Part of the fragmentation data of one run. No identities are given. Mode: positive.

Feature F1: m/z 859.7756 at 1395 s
(577.5185,100.0)
(184.0734,86.3)
(207.9985,55.5)
(603.5355,48.6)
(859.7772,35.9)
(674.5127,17.9)
(313.2744,12.2)
(674.6157,10.0)
(339.2902,6.6)
(265.2516,5.9)
(722.5133,4.6)
(185.0765,4.2)
(83.0865,4.1)
(721.9933,4.1)
(209.0022,3.6)
(595.4452,3.3)
(142.1580,3.2)
(69.0857,3.1)
(443.7448,3.1)
(188.1134,3.0)
(573.8535,3.0)
(81.0708,2.9)

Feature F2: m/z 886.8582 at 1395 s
(184.0733,100.0)
(264.2688,71.1)
(630.6185,37.1)
(604.5341,10.7)
(612.6068,5.1)
(701.5392,3.6)
(292.2981,3.2)
(520.5065,3.2)
(296.2077,2.6)
(603.5359,2.5)
(692.8016,2.5)
(361.7040,2.5)
(712.7246,2.4)
(141.0159,2.3)

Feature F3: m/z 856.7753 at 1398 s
(599.5027,100.0)
(184.0733,45.1)
(313.2732,28.6)
(264.2701,4.5)
(571.4674,3.4)
(240.2690,2.6)
(203.1791,2.5)
(292.7981,2.5)
(600.4974,2.4)
(269.2287,2.4)
(139.1103,2.2)
(451.0020,2.1)
(271.9026,2.0)

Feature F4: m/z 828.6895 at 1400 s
(184.0735,100.0)
(630.6158,79.1)
(648.6259,51.6)
(264.2693,38.5)
(618.6122,7.6)
(682.9706,7.5)
(194.9264,7.1)
(210.1713,6.8)
(598.7230,6.8)
(226.8544,6.2)
(655.9752,6.1)
(216.1534,6.0)
(194.9447,6.0)
(138.8286,5.4)
(97.8726,4.9)

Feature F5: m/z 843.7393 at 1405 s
(843.7445,100.0)
(184.0733,55.6)
(658.5797,10.6)
(587.5009,3.5)
(710.6852,3.5)
(462.8385,3.2)
(253.8302,3.0)
(245.2094,3.0)
(147.0302,2.9)
(334.7869,2.7)
(500.5231,2.7)
(179.9961,2.5)
(359.2828,2.4)
(102.9602,2.4)
(165.1349,2.4)

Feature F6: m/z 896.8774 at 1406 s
(264.2691,100.0)
(612.6102,51.2)
(76.0763,42.2)
(551.5441,38.6)
(207.9984,25.9)
(184.0733,24.5)
(599.5002,12.7)
(623.5444,8.7)
(711.6242,8.1)
(722.2494,7.5)
(641.4613,6.5)
(85.1019,6.2)
(645.4741,6.1)
(124.0760,5.9)
(625.5181,5.5)

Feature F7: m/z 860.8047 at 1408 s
(184.0734,100.0)
(675.6280,54.8)
(561.5272,37.2)
(207.9986,37.1)
(589.5550,28.8)
(587.5394,25.2)
(575.5038,12.9)
(563.5402,11.9)
(675.5297,7.4)
(134.1435,5.5)
(257.8060,5.2)
(225.0881,5.1)
(83.0864,4.9)
(211.2077,4.6)

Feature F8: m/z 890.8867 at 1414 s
(634.6503,100.0)
(872.8748,53.4)
(591.5329,44.9)
(606.6165,33.1)
(662.6785,30.6)
(617.5498,21.5)
(603.5326,21.2)
(648.6614,20.1)
(565.5190,19.3)
(652.6556,19.3)
(619.5644,10.3)
(589.5171,10.0)
(593.5490,8.7)
(605.5543,8.5)
(522.5294,7.5)
(633.5775,6.4)
(577.5195,6.3)
(631.5583,5.9)
(634.5554,5.5)
(121.1018,5.0)
(184.0737,4.9)
(407.6625,4.8)

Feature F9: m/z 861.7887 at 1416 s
(605.5495,100.0)
(579.5331,91.0)
(577.5196,87.6)
(184.0733,57.7)
(676.6304,52.7)
(588.5436,29.8)
(207.9991,14.2)
(551.5005,13.0)
(239.2378,9.9)
(587.5327,8.4)
(557.4368,7.7)
(185.8712,7.6)
(538.5228,7.3)
(119.0927,7.2)
(197.1129,7.0)
(109.1013,6.6)
(184.7921,6.6)
(97.0537,6.2)
(86.1140,6.2)
(80.9600,5.5)

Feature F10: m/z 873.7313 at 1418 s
(184.0735,100.0)
(873.7183,20.0)
(688.6311,18.1)
(185.0770,15.5)

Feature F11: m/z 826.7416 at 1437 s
(369.3521,100.0)
(628.6031,30.1)
(264.2689,20.8)
(646.6146,13.4)
(184.0742,12.3)
(147.1173,5.6)
(161.1326,4.4)
(616.6017,3.9)
(808.6619,3.5)
(371.3426,3.5)
(737.2864,3.4)
(153.1727,3.0)
(176.8924,2.9)
(114.8683,2.7)
(102.0237,2.6)

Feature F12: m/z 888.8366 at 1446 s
(605.5528,100.0)
(184.0730,34.4)
(631.5617,22.1)
(722.2339,8.9)
(703.6607,7.3)
(532.1367,6.8)
(848.9065,6.2)
(331.2387,5.9)
(776.3235,5.1)
(421.8110,5.0)
(205.9006,4.7)
(76.0093,4.7)
(183.1018,4.6)

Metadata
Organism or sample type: Mus musculus
Acquired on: Q Exactive
This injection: extract: chloroform lipid extract, 3x diluted; genotype: wild type; material: whole brain
Project: MetaboLights MTBLS378 - GNPS FDR-controlled metabolite annotation for high-resolution imaging mass spectrometry imaging MS (LC-MS assay)
Keywords: GNPS Metabolomics MetaboLights
